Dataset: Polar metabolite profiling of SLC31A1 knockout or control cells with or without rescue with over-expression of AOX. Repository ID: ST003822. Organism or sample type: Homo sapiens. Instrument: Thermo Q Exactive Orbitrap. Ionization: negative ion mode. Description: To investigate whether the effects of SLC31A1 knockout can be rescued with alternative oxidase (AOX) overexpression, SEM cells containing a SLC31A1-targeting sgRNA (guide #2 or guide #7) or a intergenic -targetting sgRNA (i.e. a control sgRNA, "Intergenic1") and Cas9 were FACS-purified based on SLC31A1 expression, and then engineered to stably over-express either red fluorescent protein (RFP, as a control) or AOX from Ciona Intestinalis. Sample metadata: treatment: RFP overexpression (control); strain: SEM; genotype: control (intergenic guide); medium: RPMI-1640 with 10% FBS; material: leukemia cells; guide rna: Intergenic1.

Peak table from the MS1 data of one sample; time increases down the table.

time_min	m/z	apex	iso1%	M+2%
7.90	189.004	3.3e5	-	-
7.90	369.085	2.8e5	-	-
7.90	163.011	2.7e5	-	-
7.90	356.056	2.7e5	-	-
7.90	102.976	2.7e5	-	-
7.90	300.065	2.1e5	-	-
7.90	293.069	1.8e5	-	-
7.90	289.057	1.4e5	-	-
7.90	488.042	1.3e5	-	-
7.90	229.959	1.2e5	-	-
7.90	383.084	1.1e5	-	-
7.90	242.176	1.0e5	-	-
7.92	249.042	3.8e5	-	-
7.92	229.977	3.2e5	-	-
7.92	489.053	8.0e4	-	-
7.92	460.049	7.6e4	-	-
7.92	248.047	7.0e4	-	-
7.92	321.046	1.0e6	-	-
7.92	263.058	7.7e5	4	-
7.92	338.078	5.2e5	-	-
7.92	487.040	4.8e5	-	-
7.92	163.082	4.7e5	-	-
7.92	197.808	4.7e5	-	-
7.92	323.009	3.3e5	11	-
7.92	351.056	3.1e5	-	-
7.92	418.996	2.8e5	-	-
7.92	295.013	2.5e5	-	-
7.92	407.084	2.3e5	-	-
7.92	343.035	2.3e5	9	-
7.92	315.034	1.6e5	-	-
7.92	345.068	1.5e5	-	-
7.92	229.987	1.2e5	-	-
7.94	313.023	1.1e6	-	-
7.94	316.991	6.5e5	20	7
7.94	459.045	4.5e5	-	-
7.94	431.051	1.3e5	-	-
7.95	228.994	1.1e6	-	-
7.95	167.045	1.0e6	-	-
7.95	163.035	5.5e5	-	-
7.95	213.982	5.5e5	-	-
7.95	189.041	4.5e5	-	-
7.95	102.999	4.0e5	-	-
7.95	357.068	2.7e5	-	-
7.95	335.061	2.1e5	-	-
7.95	73.029	1.7e5	-	-
7.95	395.045	1.4e5	-	-
7.95	405.087	1.4e5	-	-
7.95	244.023	1.3e5	-	-
7.95	222.981	1.1e5	-	-
7.97	314.026	1.3e5	-	-
7.97	249.025	1.4e6	10	-
7.97	136.036	9.7e5	-	-
7.97	210.983	7.1e5	-	-
7.97	195.811	5.0e5	-	-
7.97	192.989	2.8e5	-	-
7.97	391.001	2.0e5	-	-
7.97	330.021	1.9e5	-	-
7.97	403.556	1.7e5	-	-
7.97	322.049	1.5e5	-	-
7.97	237.062	1.4e5	-	-
7.97	578.951	1.4e5	-	-
7.97	323.026	1.3e5	-	-
7.97	371.064	1.2e5	-	-
7.97	344.057	1.1e5	-	-
7.99	320.998	1.4e6	8	-
8.00	135.073	1.3e6	-	-
8.00	311.062	1.3e6	-	-
8.00	135.013	6.0e5	-	-
8.00	343.052	4.1e5	-	-
8.00	228.010	3.3e5	-	-
8.00	449.075	1.9e5	-	-
8.00	341.073	1.3e5	-	-
8.00	387.079	1.1e5	-	-
8.02	417.067	1.4e5	-	-
8.02	441.034	1.1e5	-	-
8.02	497.026	7.4e4	-	-
8.02	226.013	7.9e5	-	-
8.02	154.015	4.3e5	-	-
8.02	377.035	2.7e5	-	-
8.02	333.084	2.0e5	-	-
8.02	469.030	1.9e5	-	-
8.02	315.057	1.8e5	-	-
8.02	312.066	1.5e5	-	-
8.02	291.084	1.5e5	-	-
8.02	358.016	1.4e5	-	-
8.02	325.042	1.4e5	-	-
8.02	393.068	1.3e5	-	-
8.02	277.944	1.1e5	-	-
8.05	149.046	8.2e5	-	-
8.05	145.030	7.5e5	-	-
8.05	158.994	3.9e5	-	-
8.05	331.029	3.6e5	-	-
8.05	305.016	3.0e5	-	-
8.05	246.047	2.6e5	-	-
8.05	283.056	2.6e5	-	-
8.05	293.040	2.4e5	-	-
8.05	387.057	1.9e5	-	-
8.05	469.084	1.7e5	-	-
8.05	322.994	1.5e5	-	-
8.05	405.029	1.4e5	-	-
